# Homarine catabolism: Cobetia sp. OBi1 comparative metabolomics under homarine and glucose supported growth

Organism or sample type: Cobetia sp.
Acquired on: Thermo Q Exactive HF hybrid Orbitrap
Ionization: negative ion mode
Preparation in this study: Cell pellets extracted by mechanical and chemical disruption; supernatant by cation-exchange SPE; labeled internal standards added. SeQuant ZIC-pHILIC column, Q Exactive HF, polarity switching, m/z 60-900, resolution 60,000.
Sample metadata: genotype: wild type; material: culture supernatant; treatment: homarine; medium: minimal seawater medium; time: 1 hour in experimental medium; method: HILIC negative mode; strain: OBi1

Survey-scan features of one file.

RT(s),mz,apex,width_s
951,61.996,6.4e5,9
953,61.987,4.0e6,12
962,61.996,7.0e5,21
962,132.056,5.5e5,5
969,214.081,4.1e5,20
973,61.987,3.8e6,27
975,83.024,1.4e6,7
975,65.013,9.3e5,4
975,91.029,5.7e5,11
975,92.024,4.7e5,7
975,68.013,4.4e5,7
975,136.051,4.2e5,7
988,107.035,1.2e6,4
988,145.051,5.3e5,4
988,148.051,4.0e5,4
994,65.013,4.9e5,7
1003,61.996,6.4e5,5
1004,65.013,4.3e5,7
1009,90.970,9.9e5,55
1011,61.987,4.8e6,7
1014,61.996,7.2e5,11
1016,61.987,3.7e6,7
1020,214.080,4.7e5,165
1024,61.987,3.8e6,8
1024,80.964,1.0e6,117
1030,61.987,3.8e6,17
1030,61.996,7.0e5,14
1036,145.051,4.8e5,5
1046,61.987,3.8e6,5
1046,107.035,1.3e6,11
1047,83.024,9.6e5,12
1047,91.029,6.1e5,11
1047,145.051,4.8e5,9
1047,68.013,4.1e5,13
1049,90.970,1.1e6,42
1056,214.081,3.8e5,10
1059,90.970,1.0e6,21
1060,61.987,3.6e6,24
1062,204.989,4.4e5,13
1065,65.013,3.9e5,7
1069,61.996,6.1e5,6
1071,214.080,4.1e5,65
1074,214.081,4.1e5,34
1075,90.970,1.1e6,47
1076,61.987,3.4e6,4
1077,61.996,6.6e5,7
1082,61.987,3.7e6,7
1086,61.987,3.6e6,5
1090,94.992,7.3e5,147
1091,137.940,2.9e6,104
1092,135.944,7.2e6,105
1093,139.937,4.4e5,90
1097,74.993,1.4e6,271
1102,83.024,1.1e6,54
1109,61.987,5.4e6,26
1116,61.987,3.4e6,10
1120,90.970,1.1e6,6
1124,107.035,1.6e6,28
1125,80.964,1.4e6,10
1125,214.081,5.9e5,59
1125,210.060,4.6e5,19
1128,61.995,1.1e7,931
1128,62.996,8.3e6,933
1130,122.035,4.0e5,12
1132,109.941,6.0e5,119
1137,90.970,1.1e6,9
1142,66.009,3.8e5,12
1144,214.081,4.6e5,7
1145,83.024,1.7e6,34
1145,68.013,6.6e5,12
1145,184.938,5.0e5,140
1150,61.987,3.8e6,32
1150,121.051,4.3e5,20
1154,94.992,8.9e5,95
1164,61.987,3.4e6,12
1164,83.024,9.8e5,7
1170,107.035,1.7e6,12
1170,134.035,5.0e5,12
1170,131.036,4.2e5,11
1170,120.056,3.8e5,16
1171,145.051,7.4e5,13
1171,66.009,4.2e5,5
1171,61.001,3.9e5,35
1180,107.036,1.0e6,5
1181,90.970,1.2e6,34
1182,65.013,7.3e5,7
1192,61.987,3.4e6,24
1193,107.035,2.8e6,7
1193,91.029,1.4e6,16
1193,80.964,1.3e6,65
1193,148.051,9.9e5,7
1193,122.035,8.1e5,4
1193,120.056,7.9e5,4
1193,105.045,7.9e5,4
1193,134.035,7.8e5,7
1193,131.036,7.4e5,7
1193,157.051,4.8e5,15
1193,150.067,4.5e5,6
1193,162.067,4.0e5,15
1193,189.078,3.7e5,16
1194,61.996,8.6e5,155
1202,136.051,8.6e5,15
1202,68.013,8.1e5,9
1202,65.013,7.8e5,7
1202,122.035,6.4e5,10
1202,95.024,4.6e5,17
1202,107.024,4.4e5,15
1202,110.035,4.1e5,15
1202,66.009,4.0e5,7
1205,214.081,4.6e5,24
1209,61.987,3.5e6,23
1211,214.081,4.9e5,70
1218,283.265,7.4e5,5
1219,61.987,3.4e6,14
1219,90.970,1.2e6,62
1221,122.035,5.7e5,6
1221,131.036,5.4e5,7
1227,80.964,8.9e5,11
1227,122.035,5.1e5,7
1228,66.009,4.6e5,4
1235,61.987,3.3e6,6
1236,80.964,1.1e6,15
1236,214.082,4.1e5,7
1239,61.987,3.4e6,10
1241,65.013,8.5e5,18
1241,66.009,4.3e5,6
1248,94.992,1.0e6,60
1249,122.035,6.3e5,24
1256,134.035,6.1e5,12
1256,90.009,3.7e5,5
1258,107.036,1.3e6,6
1258,90.970,1.2e6,6
1259,61.987,3.2e6,7
1260,68.013,1.0e6,12
1260,66.009,5.3e5,8
1260,107.024,4.6e5,7
1261,94.992,9.7e5,9
1271,90.970,1.3e6,8
1277,61.987,3.7e6,24
1278,214.081,4.8e5,54
1280,90.970,1.2e6,7
1281,80.964,1.4e6,34
1283,107.036,1.4e6,7
1289,94.992,1.0e6,28
1293,94.992,1.0e6,14
1294,61.987,3.6e6,4
1295,66.009,4.9e5,13
1296,83.024,2.5e6,11
1297,91.029,1.3e6,7
1297,92.024,8.0e5,30
1297,105.045,6.6e5,26
1298,214.081,3.8e5,17
1300,148.051,8.5e5,27
1300,82.029,7.4e5,30
1300,311.169,5.0e5,5
1300,325.185,4.4e5,7
1300,125.035,4.1e5,15
1303,132.056,1.6e6,13
1303,91.029,1.4e6,20
1303,131.036,7.6e5,12
1303,175.062,4.4e5,13
1305,61.987,3.5e6,6
1305,80.964,1.0e6,21
1308,163.062,7.1e5,26
1308,121.051,5.7e5,13
1308,124.051,4.6e5,21
1308,123.056,4.0e5,14
1310,107.035,2.6e6,13
1310,83.024,2.2e6,19
1310,255.233,1.2e6,4
1310,145.051,1.2e6,12
1310,283.265,1.1e6,4
1310,61.996,8.4e5,46
1310,311.169,7.6e5,6
1310,122.035,7.3e5,14
1310,120.056,6.2e5,14
1310,325.185,5.1e5,6
1310,95.024,4.7e5,29
1310,157.051,4.5e5,6
1311,94.992,1.0e6,8
1316,61.987,5.9e6,13
1316,81.045,4.6e5,29
